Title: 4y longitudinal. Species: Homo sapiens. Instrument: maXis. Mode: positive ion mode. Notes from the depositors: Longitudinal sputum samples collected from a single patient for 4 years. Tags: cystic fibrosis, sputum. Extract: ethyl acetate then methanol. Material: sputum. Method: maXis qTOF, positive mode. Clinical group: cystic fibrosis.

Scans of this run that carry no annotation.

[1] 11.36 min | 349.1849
mzs = { 349.1852, 336.1668, 281.0516, 278.1431, 235.0048, 216.0482, 175.1308, 122.0971, 109.0655 };
intensities = { 1.000, 0.184, 0.075, 0.136, 0.106, 0.113, 0.167, 0.133, 0.215 };

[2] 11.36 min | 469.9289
mzs = { 468.3134, 353.1915, 312.8879, 297.3394, 240.9207, 200.9545, 197.9767, 176.0432, 158.9631, 129.9893 };
intensities = { 0.333, 0.295, 0.295, 0.410, 0.290, 0.421, 0.584, 0.301, 0.415, 1.000 };

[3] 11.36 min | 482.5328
mzs = { 482.5378, 288.8962, 260.9647, 258.2778, 254.2830, 226.2614, 213.0050, 158.9656, 122.0949, 91.0665 };
intensities = { 1.000, 0.153, 0.148, 0.248, 0.287, 0.153, 0.150, 0.220, 0.145, 0.173 };

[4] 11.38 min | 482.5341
mzs = { 482.5327, 480.5680, 464.5219, 268.9401, 255.2956, 254.2877, 240.2786, 230.9464, 172.1150, 107.9667 };
intensities = { 1.000, 0.174, 0.338, 0.206, 0.183, 0.318, 0.187, 0.177, 0.177, 0.187 };

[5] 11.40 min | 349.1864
mzs = { 349.1864, 347.2102, 270.2865, 251.1595, 232.0608, 218.0390, 165.0813, 137.0939 };
intensities = { 1.000, 0.184, 0.214, 0.306, 0.204, 0.250, 0.087, 0.265 };

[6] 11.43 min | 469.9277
mzs = { 337.1893, 312.8773, 283.1106, 265.9635, 240.9226, 200.9520, 165.0941, 158.9662, 137.0543, 129.9878 };
intensities = { 0.449, 0.500, 0.457, 1.000, 0.406, 0.913, 0.449, 0.471, 0.384, 0.957 };

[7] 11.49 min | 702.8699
mzs = { 430.9185, 405.0046, 362.9279, 340.3023, 339.2956, 311.2706, 294.9445, 227.9601, 226.9526, 158.9647 };
intensities = { 0.126, 0.067, 0.220, 0.120, 0.206, 0.065, 0.185, 0.079, 1.000, 0.299 };

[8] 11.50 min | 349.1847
mzs = { 349.1837, 347.2177, 259.2122, 235.1452, 232.0547, 216.0453, 136.1123, 127.1514 };
intensities = { 1.000, 0.273, 0.148, 0.257, 0.175, 0.268, 0.333, 0.350 };

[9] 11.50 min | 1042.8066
mzs = { 770.8909, 770.8476, 702.8745, 634.8723, 566.8879, 498.9073, 430.9226, 401.9264, 226.9536, 158.9637 };
intensities = { 0.384, 0.638, 0.904, 1.000, 0.695, 0.825, 0.740, 0.407, 0.972, 0.582 };

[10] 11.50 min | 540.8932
mzs = { 336.9445, 329.2442, 270.9781, 226.9542, 200.9556, 197.9758, 158.9633, 137.0613, 135.0043, 129.9902 };
intensities = { 0.210, 0.187, 0.232, 0.358, 1.000, 0.203, 0.194, 0.226, 0.610, 0.277 };

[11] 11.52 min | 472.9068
mzs = { 471.3912, 471.2293, 270.9781, 261.1190, 226.9582, 200.9544, 198.9511, 197.0776, 158.9646, 135.0032 };
intensities = { 0.142, 0.183, 0.198, 0.148, 0.224, 1.000, 0.139, 0.137, 0.146, 0.235 };

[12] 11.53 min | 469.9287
mzs = { 467.8053, 425.3355, 284.8848, 200.9489, 199.0438, 197.9714, 158.9658, 130.9905, 129.9897, 90.9773 };
intensities = { 0.256, 0.285, 0.271, 0.507, 0.285, 0.290, 0.348, 0.319, 1.000, 0.295 };

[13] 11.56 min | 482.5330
mzs = { 482.5321, 465.5310, 282.3141, 258.2829, 255.2889, 254.2850, 230.2481, 226.2544, 181.0988, 162.9479 };
intensities = { 1.000, 0.104, 0.124, 0.189, 0.121, 0.244, 0.089, 0.172, 0.082, 0.082 };

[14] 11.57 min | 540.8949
mzs = { 539.2127, 416.8939, 312.8773, 265.9653, 200.9537, 197.9745, 158.9618, 150.1319, 135.0031, 129.9870 };
intensities = { 0.197, 0.225, 0.204, 0.284, 1.000, 0.287, 0.336, 0.201, 0.540, 0.263 };

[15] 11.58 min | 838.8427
mzs = { 682.7563, 566.8887, 498.9031, 431.9233, 430.9159, 362.9278, 336.9349, 294.9438, 226.9535, 158.9602 };
intensities = { 0.101, 0.170, 0.284, 0.132, 1.000, 0.562, 0.106, 0.132, 0.536, 0.129 };

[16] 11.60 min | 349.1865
mzs = { 349.1838, 347.2548, 347.1620, 292.0779, 261.1158, 243.0631, 192.8205, 116.0494 };
intensities = { 1.000, 0.101, 0.120, 0.132, 0.224, 0.147, 0.098, 0.074 };

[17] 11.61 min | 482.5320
mzs = { 482.5320, 464.5199, 286.3107, 282.3186, 259.2847, 258.2816, 254.2852, 240.2663, 226.2514, 162.9452 };
intensities = { 1.000, 0.157, 0.087, 0.126, 0.053, 0.108, 0.181, 0.076, 0.097, 0.061 };

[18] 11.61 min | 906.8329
mzs = { 702.8674, 634.8785, 566.8884, 498.9070, 430.9158, 362.9282, 265.9556, 227.9486, 226.9532, 158.9654 };
intensities = { 0.250, 0.216, 0.333, 0.799, 0.997, 1.000, 0.204, 0.190, 0.463, 0.259 };

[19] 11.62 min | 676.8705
mzs = { 610.1273, 404.9149, 336.9319, 270.9821, 265.9627, 239.0924, 226.9497, 200.9537, 158.9654, 135.0025 };
intensities = { 0.170, 0.368, 0.542, 0.177, 0.478, 0.165, 0.591, 1.000, 0.265, 0.177 };

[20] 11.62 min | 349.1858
mzs = { 349.1875, 347.1620, 323.2661, 240.0720, 228.9516, 216.0453, 202.0368 };
intensities = { 1.000, 0.405, 0.259, 0.759, 0.396, 0.578, 0.474 };

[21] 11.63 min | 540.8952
mzs = { 282.3183, 264.2899, 255.2860, 254.2873, 226.9542, 200.9544, 175.9587, 135.0039, 132.9913, 129.9887 };
intensities = { 0.209, 0.216, 0.168, 0.156, 0.254, 1.000, 0.203, 0.432, 0.156, 0.244 };

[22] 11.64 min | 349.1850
mzs = { 349.1834, 347.2214, 347.1583, 335.0876, 307.1865, 292.1392, 279.0067, 276.1618, 237.1116, 162.1335 };
intensities = { 1.000, 0.184, 0.138, 0.088, 0.203, 0.046, 0.153, 0.215, 0.153, 0.126 };

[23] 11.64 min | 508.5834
mzs = { 508.5834, 381.1900, 380.9142, 372.1710, 314.8977, 286.1392, 240.1984, 239.9610, 234.0387, 177.0878 };
intensities = { 1.000, 0.175, 0.177, 0.170, 0.157, 0.144, 0.154, 0.144, 0.170, 0.141 };

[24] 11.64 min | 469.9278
mzs = { 409.2572, 330.8857, 265.9640, 200.9562, 184.0947, 172.1176, 158.9637, 144.0018, 130.1604, 129.9892 };
intensities = { 0.545, 0.504, 0.438, 0.611, 0.463, 0.413, 0.438, 0.446, 0.438, 1.000 };

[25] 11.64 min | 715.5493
mzs = { 649.5677, 648.5609, 647.5706, 611.8392, 495.4630, 398.8720, 242.9313, 226.9544, 187.1369, 158.9678 };
intensities = { 0.481, 0.778, 1.000, 0.198, 0.198, 0.302, 0.247, 0.624, 0.222, 0.312 };

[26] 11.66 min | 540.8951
mzs = { 321.2047, 299.1576, 244.9828, 226.9542, 200.9522, 197.9782, 158.9651, 135.0036, 129.9925, 125.8375 };
intensities = { 0.141, 0.138, 0.143, 0.147, 1.000, 0.125, 0.259, 0.589, 0.152, 0.127 };

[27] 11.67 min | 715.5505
mzs = { 649.5844, 648.5627, 647.5672, 588.8194, 381.3027, 378.9176, 376.8968, 336.9279, 243.9420, 226.9521 };
intensities = { 0.195, 0.429, 1.000, 0.165, 0.150, 0.160, 0.150, 0.165, 0.152, 0.327 };

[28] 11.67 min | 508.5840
mzs = { 508.5863, 493.2019, 458.8564, 381.1900, 371.1599, 312.8879, 279.1563, 241.2019, 179.0690, 123.0424 };
intensities = { 1.000, 0.091, 0.125, 0.125, 0.113, 0.101, 0.145, 0.109, 0.113, 0.097 };

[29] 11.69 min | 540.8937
mzs = { 506.5326, 336.1923, 331.8965, 324.9322, 242.9266, 216.9149, 203.2210, 200.9549, 135.0047, 129.9877 };
intensities = { 0.206, 0.158, 0.158, 0.197, 0.152, 0.164, 0.167, 1.000, 0.597, 0.385 };

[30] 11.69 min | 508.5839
mzs = { 508.5861, 506.5571, 371.1700, 350.8987, 313.8849, 280.2914, 254.2473, 176.0643, 145.9957, 129.9855 };
intensities = { 1.000, 0.107, 0.107, 0.114, 0.107, 0.109, 0.126, 0.118, 0.128, 0.114 };

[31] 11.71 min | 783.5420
mzs = { 725.1476, 648.5688, 647.5692, 614.0220, 404.9124, 401.9356, 242.9299, 226.9471, 200.9492, 185.0735 };
intensities = { 0.213, 0.325, 1.000, 0.179, 0.238, 0.203, 0.216, 0.260, 0.208, 0.266 };

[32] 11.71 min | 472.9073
mzs = { 471.3114, 406.2351, 226.9542, 203.9935, 200.9529, 158.9662, 135.0060, 132.9912, 129.9866, 116.0558 };
intensities = { 0.313, 0.272, 0.258, 0.235, 1.000, 0.309, 0.613, 0.336, 0.323, 0.258 };

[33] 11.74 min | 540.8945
mzs = { 488.8448, 330.8929, 270.9731, 266.9854, 265.9653, 230.9343, 208.9435, 200.9553, 135.0055, 123.0799 };
intensities = { 0.214, 0.217, 0.331, 0.231, 0.352, 0.231, 0.234, 1.000, 0.383, 0.259 };

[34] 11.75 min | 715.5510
mzs = { 713.3839, 712.4698, 649.5688, 648.5646, 647.5652, 530.4540, 378.9131, 265.9641, 226.9543, 200.9504 };
intensities = { 0.071, 0.070, 0.133, 0.355, 1.000, 0.071, 0.083, 0.084, 0.193, 0.097 };

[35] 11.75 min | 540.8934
mzs = { 470.2233, 268.2487, 238.9293, 222.9090, 209.0788, 200.9536, 197.9754, 158.9656, 135.0064, 129.9910 };
intensities = { 0.229, 0.177, 0.180, 0.167, 0.155, 1.000, 0.167, 0.161, 0.396, 0.201 };

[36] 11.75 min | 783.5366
mzs = { 780.5643, 649.5813, 648.5649, 647.5632, 378.8994, 362.9264, 270.9806, 226.9519, 184.0755, 158.9655 };
intensities = { 0.252, 0.169, 0.204, 1.000, 0.181, 0.181, 0.138, 0.214, 0.173, 0.159 };

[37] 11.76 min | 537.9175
mzs = { 510.3785, 283.3082, 279.1617, 267.0602, 265.9655, 242.0000, 226.9542, 200.9538, 158.9631, 129.9874 };
intensities = { 0.286, 0.281, 0.324, 0.265, 0.940, 0.335, 0.546, 1.000, 0.416, 0.562 };

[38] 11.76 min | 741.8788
mzs = { 642.4284, 404.9135, 336.9297, 301.1954, 267.1285, 265.9644, 228.9636, 226.9524, 216.9208, 200.9552 };
intensities = { 0.279, 0.451, 1.000, 0.287, 0.270, 0.418, 0.279, 0.869, 0.329, 0.456 };

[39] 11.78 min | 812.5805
mzs = { 647.5622, 472.9070, 404.9275, 362.9322, 336.9261, 265.9620, 226.9517, 184.0732, 151.1336, 150.1282 };
intensities = { 0.116, 0.152, 0.152, 0.128, 0.160, 0.107, 0.195, 0.114, 0.240, 1.000 };

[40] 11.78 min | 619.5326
mzs = { 619.5275, 582.8848, 431.3451, 341.2911, 282.3409, 228.9516, 226.9495, 216.9296, 141.9908, 129.9879 };
intensities = { 1.000, 0.257, 0.248, 0.244, 0.257, 0.270, 0.322, 0.265, 0.252, 0.248 };

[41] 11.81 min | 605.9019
mzs = { 603.4844, 385.1754, 336.9317, 325.1690, 277.1913, 265.9634, 226.9539, 200.9532, 179.1756, 158.9621 };
intensities = { 0.252, 0.244, 0.458, 0.260, 0.248, 0.664, 0.714, 1.000, 0.361, 0.655 };

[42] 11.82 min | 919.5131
mzs = { 854.5680, 744.8735, 647.5714, 582.8751, 511.9444, 294.9377, 226.9529, 215.1306, 200.9548, 158.9648 };
intensities = { 0.062, 0.067, 0.068, 0.100, 0.064, 0.115, 1.000, 0.062, 0.057, 0.108 };

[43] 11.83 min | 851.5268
mzs = { 649.0585, 647.5690, 554.9509, 447.9112, 404.9233, 378.9148, 362.9172, 226.9528, 194.0939, 158.9639 };
intensities = { 0.128, 0.115, 0.130, 0.117, 0.128, 0.115, 0.132, 1.000, 0.119, 0.604 };

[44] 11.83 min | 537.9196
mzs = { 494.5376, 311.2320, 265.9643, 261.1415, 255.2892, 230.9343, 223.0962, 200.9517, 158.9630, 129.9908 };
intensities = { 0.294, 0.299, 0.670, 0.281, 0.290, 0.253, 0.267, 1.000, 0.511, 0.267 };

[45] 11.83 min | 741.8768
mzs = { 739.6810, 563.4598, 537.9333, 404.9224, 336.9285, 265.9672, 226.9509, 216.9589, 200.9539, 159.9715 };
intensities = { 0.589, 0.520, 0.535, 0.814, 0.961, 0.814, 1.000, 0.426, 0.628, 0.504 };

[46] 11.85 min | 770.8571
mzs = { 768.5381, 647.5676, 598.8488, 431.9255, 430.9145, 362.9293, 294.9441, 226.9530, 158.9633, 150.1319 };
intensities = { 0.085, 0.141, 0.077, 0.102, 0.320, 0.613, 0.181, 1.000, 0.165, 0.075 };

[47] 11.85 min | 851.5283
mzs = { 669.3386, 647.5549, 446.9046, 379.9208, 265.9588, 227.9605, 226.9518, 184.0758, 158.9637, 150.1343 };
intensities = { 0.099, 0.101, 0.099, 0.188, 0.105, 0.171, 1.000, 0.094, 0.248, 0.096 };

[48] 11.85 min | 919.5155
mzs = { 763.7746, 651.8959, 650.8699, 647.5618, 566.8900, 336.9189, 294.9428, 227.9579, 226.9530, 158.9652 };
intensities = { 0.087, 0.080, 0.097, 0.118, 0.087, 0.095, 0.206, 0.098, 1.000, 0.220 };

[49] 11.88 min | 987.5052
mzs = { 647.5722, 387.2052, 362.9277, 362.8921, 294.9441, 239.9610, 226.9524, 189.1351, 158.9650, 135.0024 };
intensities = { 0.060, 0.065, 0.187, 0.059, 0.120, 0.058, 1.000, 0.062, 0.132, 0.075 };

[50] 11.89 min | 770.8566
mzs = { 768.4734, 431.9189, 430.9174, 364.9274, 362.9290, 294.9412, 265.9664, 226.9539, 158.9687, 108.0816 };
intensities = { 0.088, 0.136, 0.517, 0.100, 0.685, 0.186, 0.086, 1.000, 0.111, 0.102 };

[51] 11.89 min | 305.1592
mzs = { 305.1607, 293.0992, 289.2312, 277.1416, 273.0978, 235.1391, 213.2374, 212.2409 };
intensities = { 1.000, 0.067, 0.085, 0.126, 0.247, 0.144, 0.251, 0.435 };

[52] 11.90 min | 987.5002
mzs = { 666.6690, 650.8672, 647.5546, 541.2666, 489.4610, 447.9317, 389.2050, 362.9292, 294.9445, 226.9529 };
intensities = { 0.102, 0.074, 0.096, 0.114, 0.073, 0.075, 0.079, 0.324, 0.106, 1.000 };

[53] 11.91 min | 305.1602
mzs = { 305.1613, 303.1466, 276.1651, 265.1448, 245.1059, 225.0475, 213.2447, 212.2396, 92.0549, 91.0551 };
intensities = { 0.885, 0.338, 0.459, 0.297, 0.297, 0.446, 0.277, 1.000, 0.318, 0.365 };

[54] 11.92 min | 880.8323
mzs = { 648.5719, 608.8710, 472.9097, 461.2725, 430.9201, 336.9324, 270.9791, 265.9684, 226.9551, 217.1041 };
intensities = { 0.776, 1.000, 0.920, 0.552, 0.920, 0.528, 0.864, 0.600, 0.952, 0.592 };

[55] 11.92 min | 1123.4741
mzs = { 974.8432, 944.2968, 719.8569, 648.5593, 647.5767, 498.9054, 430.9179, 362.9257, 226.9523, 158.9637 };
intensities = { 0.160, 0.160, 0.156, 0.151, 0.199, 0.347, 0.366, 1.000, 0.962, 0.251 };

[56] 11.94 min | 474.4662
mzs = { 474.4651, 407.3108, 342.8813, 200.9548, 173.1270, 158.9644, 135.0023, 132.9866, 130.9746, 118.9705 };
intensities = { 0.795, 0.360, 0.342, 1.000, 0.360, 0.385, 1.000, 0.447, 0.348, 0.354 };

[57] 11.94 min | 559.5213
mzs = { 559.5194, 557.4468, 457.3570, 358.1609, 357.1485, 270.9773, 226.9542, 218.9216, 216.9314, 184.9869 };
intensities = { 1.000, 0.162, 0.075, 0.085, 0.091, 0.078, 0.114, 0.148, 0.164, 0.078 };

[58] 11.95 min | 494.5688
mzs = { 494.5718, 453.4881, 452.4818, 357.1447, 301.2162, 285.3015, 283.3149, 179.1037, 164.0728, 135.0001 };
intensities = { 1.000, 0.129, 0.276, 0.113, 0.121, 0.144, 0.131, 0.137, 0.121, 0.144 };

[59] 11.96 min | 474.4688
mzs = { 471.3201, 301.2093, 280.9148, 218.1154, 200.9518, 176.0379, 158.9642, 150.1294, 135.0035, 132.9843 };
intensities = { 0.263, 0.263, 0.232, 0.300, 0.958, 0.237, 0.416, 0.268, 1.000, 0.268 };

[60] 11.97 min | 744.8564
mzs = { 537.8826, 474.9453, 472.9088, 469.9253, 430.9280, 404.9158, 362.9300, 336.9354, 270.9839, 226.9541 };
intensities = { 0.365, 0.526, 0.922, 0.411, 0.688, 1.000, 0.854, 0.609, 0.526, 0.651 };

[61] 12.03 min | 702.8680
mzs = { 430.9188, 362.9301, 339.2885, 294.9362, 227.9559, 226.9532, 205.2005, 184.0768, 158.9648, 123.9381 };
intensities = { 0.108, 0.421, 0.049, 0.230, 0.083, 1.000, 0.054, 0.087, 0.157, 0.056 };

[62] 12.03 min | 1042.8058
mzs = { 770.8732, 702.8665, 635.8937, 634.8810, 568.9177, 566.8896, 498.9101, 430.9077, 362.9468, 226.9549 };
intensities = { 0.352, 0.330, 0.251, 0.577, 0.240, 0.311, 0.584, 0.318, 0.277, 1.000 };

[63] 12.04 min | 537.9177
mzs = { 282.2816, 265.9663, 230.9192, 226.9487, 211.0604, 200.9530, 158.9671, 145.9284, 129.9875, 90.9773 };
intensities = { 0.420, 0.680, 0.285, 0.595, 0.310, 0.690, 0.515, 0.340, 1.000, 0.355 };

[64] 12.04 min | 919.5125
mzs = { 859.8647, 806.8090, 783.6311, 715.8844, 693.8988, 362.9452, 294.9422, 267.1188, 228.9576, 226.9548 };
intensities = { 0.138, 0.127, 0.133, 0.146, 0.177, 0.186, 0.684, 0.129, 0.133, 1.000 };

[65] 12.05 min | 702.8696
mzs = { 647.5535, 502.8708, 430.9185, 362.9302, 339.2850, 294.9401, 227.9584, 226.9526, 201.0536, 158.9649 };
intensities = { 0.043, 0.041, 0.107, 0.246, 0.055, 0.129, 0.058, 1.000, 0.041, 0.080 };

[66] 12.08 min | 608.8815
mzs = { 337.9268, 336.9274, 311.3058, 270.9809, 265.9624, 254.9872, 200.9538, 158.9612, 132.9912, 129.9948 };
intensities = { 0.167, 0.138, 0.161, 0.219, 0.186, 0.123, 1.000, 0.155, 0.148, 0.123 };

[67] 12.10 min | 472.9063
mzs = { 471.3417, 471.2553, 270.9839, 235.1269, 200.9537, 166.9095, 158.9678, 135.0025, 129.9839, 108.9699 };
intensities = { 0.300, 0.333, 0.522, 0.289, 0.750, 0.311, 1.000, 0.995, 0.289, 0.350 };

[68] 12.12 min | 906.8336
mzs = { 702.8865, 567.9026, 566.8959, 498.9066, 430.9168, 362.9302, 294.9412, 226.9525, 158.9657, 129.9925 };
intensities = { 0.126, 0.159, 0.356, 1.000, 0.877, 0.746, 0.138, 0.566, 0.195, 0.128 };

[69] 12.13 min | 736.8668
mzs = { 734.3841, 566.9037, 464.9214, 437.8506, 430.9184, 406.2271, 394.8780, 362.9349, 299.0956, 226.9524 };
intensities = { 0.323, 0.323, 0.338, 0.274, 0.328, 0.293, 0.328, 0.323, 0.284, 1.000 };

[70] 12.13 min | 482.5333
mzs = { 482.5360, 464.5190, 366.9219, 361.1842, 303.1951, 254.2917, 239.2586, 197.9800, 174.9385, 158.9650 };
intensities = { 1.000, 0.198, 0.161, 0.191, 0.231, 0.185, 0.201, 0.167, 0.157, 0.161 };

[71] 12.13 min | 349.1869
mzs = { 349.1841, 347.2510, 333.1503, 239.1662, 232.0547, 218.0479 };
intensities = { 1.000, 0.233, 0.270, 0.294, 0.356, 0.411 };

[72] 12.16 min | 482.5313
mzs = { 482.5299, 464.5319, 349.0893, 291.1501, 282.3142, 265.9750, 254.2878, 158.9712, 145.9741, 140.9585 };
intensities = { 1.000, 0.196, 0.112, 0.105, 0.101, 0.107, 0.192, 0.103, 0.101, 0.114 };

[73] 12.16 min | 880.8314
mzs = { 744.8686, 676.8730, 496.3007, 474.9422, 472.9093, 430.9154, 406.9534, 226.9548, 203.0622, 200.9577 };
intensities = { 0.582, 0.467, 0.348, 0.397, 0.386, 0.533, 0.348, 1.000, 0.364, 0.380 };

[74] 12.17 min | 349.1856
mzs = { 349.1885, 347.2028, 347.1769, 332.2229, 322.1507, 217.0322, 214.9964, 175.0123 };
intensities = { 1.000, 0.066, 0.217, 0.151, 0.293, 0.313, 0.232, 0.278 };

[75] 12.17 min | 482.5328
mzs = { 482.5334, 465.5310, 464.5310, 310.3549, 283.3250, 282.3175, 256.2600, 232.9378, 226.2562, 158.9641 };
intensities = { 1.000, 0.329, 0.261, 0.220, 0.230, 0.349, 0.244, 0.217, 0.271, 0.322 };

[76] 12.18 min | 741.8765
mzs = { 430.9099, 404.9215, 336.9277, 294.9249, 268.9369, 265.9628, 226.9520, 200.9552, 158.9656, 150.1319 };
intensities = { 0.312, 0.522, 1.000, 0.473, 0.295, 0.817, 0.647, 0.478, 0.750, 0.473 };

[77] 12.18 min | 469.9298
mzs = { 409.2894, 401.2086, 259.1225, 216.0453, 200.9503, 198.9989, 197.9726, 171.0045, 129.9886, 90.9735 };
intensities = { 0.267, 0.277, 0.213, 0.272, 0.238, 0.233, 0.579, 0.252, 1.000, 0.248 };

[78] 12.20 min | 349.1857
mzs = { 349.1853, 335.1276, 331.1863, 293.1435, 281.0549, 236.0433, 230.0581, 209.0788, 164.9432 };
intensities = { 1.000, 0.203, 0.244, 0.276, 0.342, 0.252, 0.293, 0.358, 0.471 };

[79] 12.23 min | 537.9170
mzs = { 387.2365, 327.1422, 285.9372, 265.9660, 226.9499, 200.9552, 177.0905, 158.9641, 129.9884, 107.0114 };
intensities = { 0.291, 0.281, 0.329, 0.314, 0.586, 0.929, 0.291, 1.000, 0.428, 0.319 };

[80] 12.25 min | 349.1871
mzs = { 349.1833, 347.2436, 347.2028, 334.1374, 288.1357, 265.1545, 258.0632, 205.1207, 186.0712, 147.9960 };
intensities = { 1.000, 0.446, 0.355, 0.322, 0.364, 0.298, 0.397, 0.339, 0.215, 0.380 };

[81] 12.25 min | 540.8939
mzs = { 538.5947, 282.3148, 265.9666, 226.9530, 200.9541, 158.9632, 150.1050, 135.0037, 133.1008, 132.9728 };
intensities = { 0.318, 0.493, 0.443, 0.351, 1.000, 0.510, 0.199, 0.375, 0.226, 0.206 };

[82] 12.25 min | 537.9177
mzs = { 536.3236, 283.2987, 266.9773, 259.2795, 226.9543, 200.9774, 200.9531, 158.9646, 129.9880, 90.9792 };
intensities = { 0.182, 0.200, 0.164, 0.170, 0.520, 0.182, 1.000, 0.164, 0.200, 0.164 };

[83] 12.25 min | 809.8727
mzs = { 430.9182, 420.8857, 404.9151, 401.9414, 362.9248, 336.9250, 265.9665, 226.9529, 158.9650, 150.1283 };
intensities = { 0.102, 0.115, 0.111, 0.120, 0.127, 0.161, 0.196, 0.284, 0.170, 1.000 };

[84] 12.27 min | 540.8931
mzs = { 464.8742, 285.1940, 270.9856, 268.9695, 226.9501, 202.9913, 200.9539, 158.9639, 135.0023, 129.9888 };
intensities = { 0.149, 0.142, 0.142, 0.140, 0.228, 0.157, 1.000, 0.162, 0.404, 0.219 };

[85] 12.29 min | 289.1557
mzs = { 265.0443, 261.1448, 244.1037, 223.1527, 204.9810, 162.9835, 160.9875, 151.1260, 134.9885, 116.9796 };
intensities = { 0.252, 0.387, 0.360, 0.559, 0.279, 1.000, 0.378, 0.478, 0.369, 0.342 };

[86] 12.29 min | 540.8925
mzs = { 538.5013, 280.1948, 270.9765, 265.9613, 226.9491, 200.9535, 158.9621, 150.1294, 135.0049, 129.9885 };
intensities = { 0.111, 0.105, 0.102, 0.153, 0.213, 1.000, 0.181, 0.122, 0.287, 0.161 };

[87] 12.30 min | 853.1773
mzs = { 853.1784, 808.5624, 702.8766, 534.8589, 446.9077, 378.9143, 292.9187, 226.9540, 189.1394, 158.9637 };
intensities = { 0.534, 0.267, 0.223, 0.297, 0.307, 0.270, 0.216, 1.000, 0.233, 0.388 };

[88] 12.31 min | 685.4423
mzs = { 685.4422, 682.6107, 681.3322, 442.1505, 430.9163, 406.9093, 401.9743, 315.1591, 226.9525, 150.1287 };
intensities = { 1.000, 0.247, 0.234, 0.273, 0.238, 0.277, 0.251, 0.234, 0.701, 0.316 };

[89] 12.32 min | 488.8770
mzs = { 307.1725, 288.1694, 230.9316, 226.9511, 218.9186, 200.9520, 162.9466, 158.9674, 129.9889, 107.9658 };
intensities = { 0.267, 0.314, 0.762, 0.267, 0.297, 0.273, 0.238, 1.000, 0.366, 0.360 };

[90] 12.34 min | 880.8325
mzs = { 736.8725, 676.8511, 610.9089, 608.8850, 566.8748, 540.8815, 474.9434, 472.9098, 362.9266, 226.9543 };
intensities = { 0.246, 0.419, 0.349, 0.575, 0.264, 0.238, 0.305, 0.325, 0.279, 1.000 };

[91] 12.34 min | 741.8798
mzs = { 493.8917, 472.9110, 404.9216, 401.9364, 381.2944, 336.9297, 266.9587, 265.9674, 226.9503, 200.9536 };
intensities = { 0.312, 0.383, 0.411, 0.394, 0.291, 0.482, 0.316, 1.000, 0.766, 0.706 };

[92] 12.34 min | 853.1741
mzs = { 853.1731, 566.8663, 514.9053, 447.9086, 446.9074, 430.9142, 379.9125, 362.9319, 226.9548, 135.0024 };
intensities = { 0.808, 0.315, 0.380, 0.524, 0.417, 0.513, 0.380, 0.652, 1.000, 0.300 };

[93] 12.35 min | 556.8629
mzs = { 355.1541, 311.9311, 308.9085, 294.9352, 276.9296, 226.9516, 216.9249, 200.9512, 158.9692, 132.9905 };
intensities = { 0.337, 0.320, 0.680, 0.308, 0.378, 1.000, 0.680, 0.506, 0.628, 0.302 };

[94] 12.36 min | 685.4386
mzs = { 685.4354, 683.3389, 469.9240, 366.9146, 357.0319, 352.9036, 226.9539, 216.9238, 198.9736, 158.9657 };
intensities = { 1.000, 0.186, 0.203, 0.203, 0.190, 0.210, 0.666, 0.197, 0.200, 0.748 };

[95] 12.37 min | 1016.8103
mzs = { 608.8749, 605.9070, 566.9080, 540.9005, 474.9435, 472.9084, 469.9236, 265.9699, 242.9194, 226.9575 };
intensities = { 0.697, 0.369, 0.338, 0.424, 0.510, 0.727, 0.439, 0.364, 0.313, 1.000 };

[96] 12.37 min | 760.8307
mzs = { 420.8980, 375.9624, 362.9288, 352.9103, 336.9292, 226.9554, 200.9548, 184.0766, 158.9679, 145.9981 };
intensities = { 0.210, 0.176, 0.281, 0.252, 0.408, 1.000, 0.297, 0.292, 0.241, 0.207 };

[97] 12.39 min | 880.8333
mzs = { 799.7977, 794.8299, 741.8873, 674.9081, 608.8976, 472.9095, 364.9879, 270.9839, 226.9537, 150.1294 };
intensities = { 0.318, 0.282, 0.386, 0.304, 0.368, 0.264, 0.291, 0.345, 1.000, 0.273 };

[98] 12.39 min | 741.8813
mzs = { 602.2335, 472.9045, 404.9207, 401.9449, 362.9341, 336.9276, 265.9619, 250.1795, 226.9525, 200.9524 };
intensities = { 0.279, 0.307, 0.328, 0.447, 0.397, 0.430, 0.521, 0.266, 1.000, 0.873 };

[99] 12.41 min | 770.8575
mzs = { 498.9082, 431.9156, 430.9184, 363.9285, 362.9294, 294.9421, 227.9591, 226.9523, 184.0714, 158.9638 };
intensities = { 0.065, 0.098, 0.326, 0.104, 0.519, 0.115, 0.096, 1.000, 0.093, 0.117 };

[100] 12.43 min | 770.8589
mzs = { 431.9115, 430.9160, 364.9352, 362.9299, 294.9425, 265.9705, 226.9550, 184.0697, 159.9665, 158.9652 };
intensities = { 0.064, 0.363, 0.110, 0.456, 0.135, 0.060, 1.000, 0.058, 0.059, 0.229 };

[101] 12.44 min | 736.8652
mzs = { 634.8881, 623.8054, 498.8964, 464.8812, 430.9221, 406.9550, 362.9340, 294.9433, 265.9612, 226.9564 };
intensities = { 0.560, 0.427, 0.640, 0.467, 0.833, 0.433, 0.620, 0.693, 0.487, 1.000 };

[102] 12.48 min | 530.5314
mzs = { 530.5284, 327.2250, 307.0504, 294.9454, 242.9235, 227.9649, 226.9548, 203.1501, 200.9548, 158.9652 };
intensities = { 0.753, 0.217, 0.228, 0.232, 0.278, 0.270, 1.000, 0.224, 0.357, 0.221 };

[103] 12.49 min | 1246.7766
mzs = { 1154.3679, 1076.4403, 1057.7819, 1042.8229, 975.8314, 838.8649, 799.5388, 702.8685, 294.9420, 226.9536 };
intensities = { 0.309, 0.266, 0.353, 0.275, 0.396, 0.290, 0.275, 0.261, 0.275, 1.000 };

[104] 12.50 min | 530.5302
mzs = { 530.5323, 484.3669, 363.9354, 346.1986, 283.1173, 239.9671, 226.9751, 226.9538, 175.0359, 158.9656 };
intensities = { 0.728, 0.161, 0.198, 0.171, 0.141, 0.168, 0.211, 1.000, 0.215, 0.225 };

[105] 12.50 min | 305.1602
mzs = { 305.1564, 303.1743, 290.1763, 289.1906, 288.1796, 224.7580, 213.2430, 212.2383, 177.0269 };
intensities = { 0.903, 0.185, 0.274, 0.347, 0.137, 0.145, 0.387, 1.000, 0.645 };

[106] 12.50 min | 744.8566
mzs = { 472.9108, 430.9180, 404.9145, 401.9400, 336.9257, 270.9884, 265.9657, 226.9542, 200.9535, 158.9636 };
intensities = { 0.343, 0.443, 0.311, 0.271, 1.000, 0.664, 0.657, 0.742, 0.729, 0.396 };

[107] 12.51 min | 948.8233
mzs = { 749.4812, 608.9108, 608.8784, 537.9131, 469.9338, 430.9106, 362.9318, 265.9601, 226.9528, 158.9670 };
intensities = { 0.288, 0.424, 0.469, 0.354, 0.440, 0.412, 0.444, 0.383, 1.000, 0.387 };

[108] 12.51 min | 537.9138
mzs = { 535.3423, 471.2207, 420.8612, 336.9335, 265.9634, 226.9514, 200.9534, 197.9783, 158.9660, 129.9866 };
intensities = { 0.283, 0.247, 0.247, 0.364, 0.311, 0.491, 1.000, 0.346, 0.806, 0.385 };

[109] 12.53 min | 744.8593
mzs = { 741.4933, 608.8799, 540.9001, 474.9455, 472.9081, 404.9184, 401.9434, 362.9323, 336.9369, 226.9525 };
intensities = { 0.271, 0.398, 0.437, 0.331, 1.000, 0.458, 0.511, 0.440, 0.299, 0.637 };

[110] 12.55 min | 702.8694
mzs = { 610.9289, 430.9145, 418.9322, 366.9143, 362.9294, 322.8941, 294.9441, 226.9528, 184.0812, 158.9643 };
intensities = { 0.049, 0.113, 0.040, 0.048, 0.310, 0.040, 0.187, 1.000, 0.047, 0.235 };

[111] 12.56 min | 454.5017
mzs = { 454.5017, 437.4941, 436.4908, 286.1021, 258.2854, 254.2850, 228.2444, 226.2538, 162.9556, 158.9687 };
intensities = { 1.000, 0.150, 0.287, 0.117, 0.163, 0.274, 0.117, 0.391, 0.119, 0.115 };

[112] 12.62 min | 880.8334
mzs = { 744.8561, 676.8823, 610.9229, 608.8765, 566.9022, 472.8992, 430.9195, 404.9221, 294.9432, 226.9500 };
intensities = { 0.503, 0.630, 0.701, 0.561, 0.490, 0.535, 0.573, 0.586, 0.726, 1.000 };

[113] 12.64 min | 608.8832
mzs = { 606.3676, 576.3828, 352.3617, 284.3040, 270.9802, 265.9657, 226.9527, 200.9547, 158.9649, 135.0051 };
intensities = { 0.100, 0.099, 0.107, 0.094, 0.131, 0.234, 0.368, 1.000, 0.094, 0.142 };

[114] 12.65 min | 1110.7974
mzs = { 838.8262, 770.8898, 770.8510, 702.9243, 702.8652, 634.8783, 566.9080, 498.9244, 265.9653, 226.9513 };
intensities = { 0.532, 0.709, 0.780, 1.000, 0.695, 0.738, 0.468, 0.489, 0.525, 0.468 };

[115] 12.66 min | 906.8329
mzs = { 684.3278, 634.8790, 566.8916, 498.9100, 432.9232, 430.9200, 430.7501, 364.9308, 362.9296, 226.9510 };
intensities = { 0.203, 0.263, 0.573, 0.768, 0.203, 1.000, 0.154, 0.139, 0.587, 0.859 };

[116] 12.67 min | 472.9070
mzs = { 471.3239, 471.2294, 413.2730, 376.9316, 200.1291, 184.9869, 158.9651, 135.0049, 132.9912, 129.9875 };
intensities = { 0.342, 0.349, 0.434, 0.368, 0.342, 0.362, 0.408, 1.000, 0.349, 0.941 };

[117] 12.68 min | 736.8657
mzs = { 635.8774, 463.2194, 430.9159, 381.3078, 362.9202, 294.9395, 265.9637, 227.1543, 226.9539, 135.0024 };
intensities = { 0.164, 0.158, 0.353, 0.161, 0.158, 0.199, 0.208, 0.295, 1.000, 0.158 };

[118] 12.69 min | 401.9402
mzs = { 399.3054, 361.3015, 347.1880, 283.2671, 267.1220, 263.1620, 247.1229, 211.1298, 158.9562, 129.9886 };
intensities = { 0.428, 0.437, 0.468, 1.000, 0.492, 0.389, 0.381, 0.389, 0.373, 0.738 };
